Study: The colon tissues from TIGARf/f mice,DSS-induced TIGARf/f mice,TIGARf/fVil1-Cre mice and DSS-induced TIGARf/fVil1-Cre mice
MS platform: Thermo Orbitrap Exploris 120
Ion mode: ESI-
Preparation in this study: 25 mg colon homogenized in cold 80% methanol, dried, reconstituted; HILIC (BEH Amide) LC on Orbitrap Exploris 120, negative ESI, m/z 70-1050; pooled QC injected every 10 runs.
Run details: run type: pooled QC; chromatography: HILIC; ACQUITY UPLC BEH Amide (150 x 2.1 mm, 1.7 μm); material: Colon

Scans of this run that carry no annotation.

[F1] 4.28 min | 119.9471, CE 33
BEGIN PEAKS
(61.988 100)
(93.021 46)
(119.947 20)
(66.010 7)
(79.957 3)
(65.015 2)
END PEAKS

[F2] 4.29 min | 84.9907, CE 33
BEGIN PEAKS
(84.991 100)
(57.994 15)
(75.044 2)
END PEAKS

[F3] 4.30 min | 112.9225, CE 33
BEGIN PEAKS
(68.996 100)
(112.923 8)
(85.029 3)
END PEAKS

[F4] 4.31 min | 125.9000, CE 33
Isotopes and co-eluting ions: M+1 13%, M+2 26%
BEGIN PEAKS
(125.900 100)
(59.014 3)
(65.036 2)
END PEAKS

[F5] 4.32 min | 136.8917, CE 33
BEGIN PEAKS
(136.892 100)
(94.981 5)
(93.035 4)
(99.926 3)
(93.047 3)
(75.908 2)
END PEAKS

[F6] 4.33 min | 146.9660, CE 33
BEGIN PEAKS
(61.988 100)
(146.966 11)
END PEAKS

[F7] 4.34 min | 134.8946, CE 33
BEGIN PEAKS
(134.894 100)
(66.010 12)
(108.031 7)
(93.021 6)
(99.926 3)
(92.026 1)
(79.091 1)
(79.097 1)
END PEAKS

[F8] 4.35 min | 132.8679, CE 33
BEGIN PEAKS
(132.868 100)
(121.061 1)
END PEAKS

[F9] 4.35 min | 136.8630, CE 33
BEGIN PEAKS
(136.863 100)
(94.981 3)
(93.034 3)
(99.926 2)
(76.969 2)
END PEAKS

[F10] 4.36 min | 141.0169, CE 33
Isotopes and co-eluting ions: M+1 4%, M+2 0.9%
BEGIN PEAKS
(59.014 100)
(141.017 10)
END PEAKS

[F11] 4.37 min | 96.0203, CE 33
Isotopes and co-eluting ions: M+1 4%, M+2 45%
BEGIN PEAKS
(96.020 100)
(61.359 4)
(67.044 4)
(67.049 3)
END PEAKS

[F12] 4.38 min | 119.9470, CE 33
BEGIN PEAKS
(61.988 100)
(93.021 47)
(119.947 23)
(66.010 8)
(79.957 5)
(65.014 2)
END PEAKS

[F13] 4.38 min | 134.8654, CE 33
BEGIN PEAKS
(134.865 100)
(66.010 4)
(99.926 2)
(108.032 2)
(93.021 2)
(65.999 1)
END PEAKS

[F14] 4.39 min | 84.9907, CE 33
BEGIN PEAKS
(57.993 100)
END PEAKS

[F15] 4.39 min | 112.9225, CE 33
BEGIN PEAKS
(68.996 100)
(112.923 6)
(85.030 2)
END PEAKS

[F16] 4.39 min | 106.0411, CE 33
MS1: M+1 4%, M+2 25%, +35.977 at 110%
BEGIN PEAKS
(106.041 100)
(59.997 24)
END PEAKS

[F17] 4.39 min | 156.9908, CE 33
BEGIN PEAKS
(59.014 100)
(112.923 42)
(114.934 8)
(126.979 2)
END PEAKS

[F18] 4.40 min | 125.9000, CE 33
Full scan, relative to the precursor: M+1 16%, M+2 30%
BEGIN PEAKS
(125.900 100)
(59.014 3)
(92.941 2)
END PEAKS

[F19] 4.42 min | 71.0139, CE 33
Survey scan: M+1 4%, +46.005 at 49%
BEGIN PEAKS
(71.014 100)
END PEAKS

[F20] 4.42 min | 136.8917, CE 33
BEGIN PEAKS
(136.892 100)
(93.034 6)
(94.981 5)
(99.926 4)
(66.010 4)
END PEAKS

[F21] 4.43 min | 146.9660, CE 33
BEGIN PEAKS
(61.988 100)
(146.966 12)
END PEAKS

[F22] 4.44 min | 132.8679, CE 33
BEGIN PEAKS
(132.868 100)
(77.891 1)
(59.014 1)
END PEAKS

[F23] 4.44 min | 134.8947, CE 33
BEGIN PEAKS
(134.895 100)
(66.010 10)
(108.032 7)
(93.021 5)
(99.926 3)
(92.026 2)
END PEAKS

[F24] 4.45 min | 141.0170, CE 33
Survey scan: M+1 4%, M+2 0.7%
BEGIN PEAKS
(59.014 100)
(141.017 10)
END PEAKS

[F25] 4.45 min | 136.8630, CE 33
BEGIN PEAKS
(136.863 100)
(93.035 4)
(94.980 3)
(99.926 2)
(93.046 1)
(57.014 1)
END PEAKS

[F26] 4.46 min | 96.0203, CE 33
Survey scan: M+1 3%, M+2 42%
BEGIN PEAKS
(96.020 100)
(86.309 1)
END PEAKS

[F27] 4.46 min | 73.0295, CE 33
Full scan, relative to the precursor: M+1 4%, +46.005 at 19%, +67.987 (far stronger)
BEGIN PEAKS
(73.030 100)
(72.993 18)
END PEAKS

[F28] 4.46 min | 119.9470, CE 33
BEGIN PEAKS
(61.988 100)
(93.021 43)
(119.947 21)
(66.010 7)
END PEAKS

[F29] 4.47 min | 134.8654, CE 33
BEGIN PEAKS
(134.865 100)
(66.010 2)
(99.926 1)
(108.032 1)
(93.021 1)
END PEAKS

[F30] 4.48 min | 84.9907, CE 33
BEGIN PEAKS
(84.991 100)
(57.994 14)
(63.886 2)
END PEAKS

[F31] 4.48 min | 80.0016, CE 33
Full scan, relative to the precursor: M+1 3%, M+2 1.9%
BEGIN PEAKS
(80.002 100)
(51.221 2)
END PEAKS

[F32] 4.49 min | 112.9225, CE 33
BEGIN PEAKS
(68.996 100)
(112.922 8)
(85.029 2)
END PEAKS

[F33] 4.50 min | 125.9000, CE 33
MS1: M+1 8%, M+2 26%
BEGIN PEAKS
(125.900 100)
(75.894 1)
END PEAKS

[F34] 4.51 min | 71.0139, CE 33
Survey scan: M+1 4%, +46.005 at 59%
BEGIN PEAKS
(71.014 100)
(51.700 4)
END PEAKS

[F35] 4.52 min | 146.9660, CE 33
BEGIN PEAKS
(61.988 100)
(146.966 12)
END PEAKS

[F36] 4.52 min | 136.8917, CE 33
BEGIN PEAKS
(136.892 100)
(99.926 3)
(94.981 1)
(93.035 1)
END PEAKS

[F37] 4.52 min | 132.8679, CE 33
BEGIN PEAKS
(132.868 100)
(97.931 1)
END PEAKS

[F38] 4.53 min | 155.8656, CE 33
BEGIN PEAKS
(155.866 100)
(61.988 66)
(57.976 2)
END PEAKS

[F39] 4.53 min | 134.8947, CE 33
BEGIN PEAKS
(134.895 100)
(99.926 3)
END PEAKS

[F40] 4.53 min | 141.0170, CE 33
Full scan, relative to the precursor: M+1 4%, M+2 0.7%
BEGIN PEAKS
(59.014 100)
(141.017 9)
END PEAKS

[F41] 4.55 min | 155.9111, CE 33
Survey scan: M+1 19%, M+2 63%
BEGIN PEAKS
(155.911 100)
(61.988 74)
END PEAKS

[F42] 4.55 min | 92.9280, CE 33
BEGIN PEAKS
(92.928 100)
(65.015 5)
(66.010 4)
(64.007 1)
END PEAKS

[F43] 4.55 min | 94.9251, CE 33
BEGIN PEAKS
(94.925 100)
(76.970 2)
END PEAKS

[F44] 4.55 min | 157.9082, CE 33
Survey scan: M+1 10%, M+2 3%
BEGIN PEAKS
(157.908 100)
(61.988 76)
END PEAKS

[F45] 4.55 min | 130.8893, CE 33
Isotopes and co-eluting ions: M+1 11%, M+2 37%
BEGIN PEAKS
(130.889 100)
(61.988 3)
END PEAKS

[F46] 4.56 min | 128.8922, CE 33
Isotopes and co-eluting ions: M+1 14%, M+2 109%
BEGIN PEAKS
(128.892 100)
(57.035 5)
(85.029 2)
(67.019 2)
(55.019 1)
END PEAKS

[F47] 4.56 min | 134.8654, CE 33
BEGIN PEAKS
(134.866 100)
(99.926 12)
(66.010 6)
(108.032 4)
(93.021 4)
END PEAKS

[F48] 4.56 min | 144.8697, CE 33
BEGIN PEAKS
(144.870 100)
(66.010 2)
(99.082 1)
(117.021 1)
(71.050 1)
(118.028 1)
END PEAKS

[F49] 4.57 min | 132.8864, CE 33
BEGIN PEAKS
(132.887 100)
(97.931 2)
END PEAKS

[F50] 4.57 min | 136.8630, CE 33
BEGIN PEAKS
(136.863 100)
(99.926 8)
END PEAKS

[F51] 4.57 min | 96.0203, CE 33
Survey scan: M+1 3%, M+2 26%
BEGIN PEAKS
(96.020 100)
(64.479 1)
(67.908 1)
(54.221 1)
(70.735 1)
END PEAKS

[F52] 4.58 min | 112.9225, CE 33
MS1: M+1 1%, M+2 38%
BEGIN PEAKS
(68.996 100)
(112.923 69)
END PEAKS

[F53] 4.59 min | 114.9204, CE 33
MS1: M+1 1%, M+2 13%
BEGIN PEAKS
(114.920 100)
(59.014 2)
(71.050 2)
(99.897 1)
(68.996 1)
(71.014 1)
END PEAKS

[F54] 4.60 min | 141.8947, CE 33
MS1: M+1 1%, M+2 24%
BEGIN PEAKS
(141.895 100)
(59.014 4)
(60.017 3)
(58.061 1)
END PEAKS

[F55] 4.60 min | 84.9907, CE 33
BEGIN PEAKS
(84.991 100)
(57.994 6)
(57.035 2)
END PEAKS

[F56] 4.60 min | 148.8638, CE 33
BEGIN PEAKS
(148.864 100)
(84.083 1)
END PEAKS

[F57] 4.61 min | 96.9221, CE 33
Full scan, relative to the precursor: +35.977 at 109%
BEGIN PEAKS
(96.922 100)
(78.959 4)
(89.057 2)
END PEAKS

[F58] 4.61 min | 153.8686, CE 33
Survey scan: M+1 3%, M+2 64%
BEGIN PEAKS
(153.869 100)
(50.020 1)
(85.082 1)
END PEAKS

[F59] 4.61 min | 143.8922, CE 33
BEGIN PEAKS
(143.892 100)
(61.988 7)
(113.894 4)
(117.020 3)
(92.026 2)
(110.003 2)
(100.076 2)
END PEAKS

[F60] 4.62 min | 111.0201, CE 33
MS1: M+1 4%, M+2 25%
BEGIN PEAKS
(111.020 100)
(83.210 5)
(66.732 4)
(55.732 4)
(61.649 4)
END PEAKS

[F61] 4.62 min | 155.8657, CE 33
BEGIN PEAKS
(155.866 100)
(61.988 17)
(112.923 4)
(57.976 1)
(121.077 1)
(125.892 1)
END PEAKS

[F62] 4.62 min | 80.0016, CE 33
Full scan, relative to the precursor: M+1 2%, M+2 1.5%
BEGIN PEAKS
(80.002 100)
(52.938 2)
END PEAKS

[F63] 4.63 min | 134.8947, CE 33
BEGIN PEAKS
(134.895 100)
(99.926 3)
(66.010 2)
(108.032 1)
(93.021 1)
END PEAKS

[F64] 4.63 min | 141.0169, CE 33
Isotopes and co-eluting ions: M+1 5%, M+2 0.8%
BEGIN PEAKS
(59.014 100)
(141.017 9)
END PEAKS

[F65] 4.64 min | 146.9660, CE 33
BEGIN PEAKS
(61.988 100)
(146.966 12)
(119.024 3)
END PEAKS

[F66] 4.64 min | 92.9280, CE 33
BEGIN PEAKS
(92.928 100)
(65.015 78)
(66.010 47)
END PEAKS

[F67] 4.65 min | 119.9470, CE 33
BEGIN PEAKS
(61.988 100)
(93.021 39)
(119.947 19)
(66.010 5)
END PEAKS

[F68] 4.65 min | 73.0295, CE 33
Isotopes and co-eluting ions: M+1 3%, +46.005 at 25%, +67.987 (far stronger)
BEGIN PEAKS
(73.030 100)
(72.993 28)
END PEAKS

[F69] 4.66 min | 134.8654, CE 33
BEGIN PEAKS
(134.866 100)
(99.926 5)
(66.010 3)
(93.021 2)
(108.032 1)
END PEAKS

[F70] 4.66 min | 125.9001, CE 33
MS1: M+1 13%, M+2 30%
BEGIN PEAKS
(125.900 100)
(96.985 2)
END PEAKS

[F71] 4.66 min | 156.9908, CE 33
BEGIN PEAKS
(112.923 100)
(59.014 32)
END PEAKS

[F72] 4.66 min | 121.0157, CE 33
BEGIN PEAKS
(121.016 100)
(61.989 7)
(94.024 4)
(93.021 3)
(66.010 2)
END PEAKS

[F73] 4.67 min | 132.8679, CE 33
BEGIN PEAKS
(132.868 100)
(132.900 7)
(133.027 1)
(133.040 1)
(132.833 1)
END PEAKS

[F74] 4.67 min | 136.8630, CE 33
BEGIN PEAKS
(136.863 100)
(93.035 4)
(99.926 3)
(94.981 3)
(66.010 2)
END PEAKS

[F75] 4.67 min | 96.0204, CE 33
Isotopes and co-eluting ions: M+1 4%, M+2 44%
BEGIN PEAKS
(96.020 100)
(61.212 1)
(51.088 1)
(73.546 1)
(57.990 1)
END PEAKS

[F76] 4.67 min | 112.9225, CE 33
BEGIN PEAKS
(68.996 100)
(112.922 32)
END PEAKS

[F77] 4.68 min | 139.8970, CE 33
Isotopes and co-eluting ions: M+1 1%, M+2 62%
BEGIN PEAKS
(139.897 100)
(59.014 16)
END PEAKS

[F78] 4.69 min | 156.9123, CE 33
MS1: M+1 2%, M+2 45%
BEGIN PEAKS
(112.923 100)
(59.014 41)
(156.912 27)
END PEAKS

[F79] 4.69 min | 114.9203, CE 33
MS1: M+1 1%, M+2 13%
BEGIN PEAKS
(114.920 100)
(71.050 6)
(59.014 4)
(68.996 3)
(71.014 2)
END PEAKS

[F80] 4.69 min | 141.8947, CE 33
BEGIN PEAKS
(141.895 100)
(59.014 89)
(60.017 83)
END PEAKS

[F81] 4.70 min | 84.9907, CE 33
BEGIN PEAKS
(84.991 100)
(57.993 18)
END PEAKS

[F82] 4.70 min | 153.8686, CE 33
BEGIN PEAKS
(153.869 100)
(61.988 8)
(88.001 7)
END PEAKS

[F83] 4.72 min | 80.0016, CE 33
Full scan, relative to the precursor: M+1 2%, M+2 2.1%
BEGIN PEAKS
(80.002 100)
(68.609 2)
(69.616 2)
(75.914 2)
END PEAKS

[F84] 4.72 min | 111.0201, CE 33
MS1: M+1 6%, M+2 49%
BEGIN PEAKS
(111.020 100)
(68.025 6)
(106.855 5)
END PEAKS

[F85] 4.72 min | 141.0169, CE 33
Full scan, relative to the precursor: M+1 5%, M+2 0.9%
BEGIN PEAKS
(59.014 100)
(141.017 9)
END PEAKS

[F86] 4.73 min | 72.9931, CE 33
BEGIN PEAKS
(72.993 100)
(59.077 8)
END PEAKS

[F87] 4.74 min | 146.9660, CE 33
BEGIN PEAKS
(61.988 100)
(146.966 12)
END PEAKS

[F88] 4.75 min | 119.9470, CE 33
BEGIN PEAKS
(61.988 100)
(93.021 89)
(119.947 20)
(66.010 11)
(65.014 4)
END PEAKS

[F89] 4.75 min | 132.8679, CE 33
BEGIN PEAKS
(132.868 100)
(132.900 3)
(133.027 1)
(133.039 1)
(133.016 1)
END PEAKS

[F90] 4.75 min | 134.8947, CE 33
BEGIN PEAKS
(134.894 100)
(66.010 12)
(108.032 8)
(93.021 5)
(99.926 4)
(92.026 1)
END PEAKS

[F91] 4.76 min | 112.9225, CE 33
BEGIN PEAKS
(68.996 100)
(112.923 19)
END PEAKS

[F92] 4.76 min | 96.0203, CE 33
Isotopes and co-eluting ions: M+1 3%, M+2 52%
BEGIN PEAKS
(96.020 100)
(52.019 2)
(75.261 1)
(51.947 1)
END PEAKS

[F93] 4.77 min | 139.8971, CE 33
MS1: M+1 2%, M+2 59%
BEGIN PEAKS
(139.897 100)
(59.014 36)
(112.051 2)
END PEAKS

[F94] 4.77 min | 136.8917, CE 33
BEGIN PEAKS
(136.892 100)
(93.035 7)
(94.980 5)
(99.926 4)
(93.046 2)
END PEAKS

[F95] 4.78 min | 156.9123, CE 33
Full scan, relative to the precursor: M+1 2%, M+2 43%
BEGIN PEAKS
(112.923 100)
(59.014 70)
(156.912 29)
(114.934 4)
END PEAKS

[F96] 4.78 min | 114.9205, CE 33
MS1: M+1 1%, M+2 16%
BEGIN PEAKS
(114.920 100)
(71.050 13)
(59.014 7)
(99.926 3)
(88.107 3)
END PEAKS

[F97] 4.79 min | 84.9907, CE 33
BEGIN PEAKS
(84.991 100)
(57.994 21)
END PEAKS

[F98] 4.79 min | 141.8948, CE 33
BEGIN PEAKS
(59.014 100)
(60.017 91)
(141.895 48)
END PEAKS

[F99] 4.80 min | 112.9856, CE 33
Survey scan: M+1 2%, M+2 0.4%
BEGIN PEAKS
(68.996 100)
(112.986 34)
END PEAKS

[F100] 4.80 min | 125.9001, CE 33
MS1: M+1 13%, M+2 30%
BEGIN PEAKS
(125.900 100)
(59.014 3)
(73.072 2)
END PEAKS
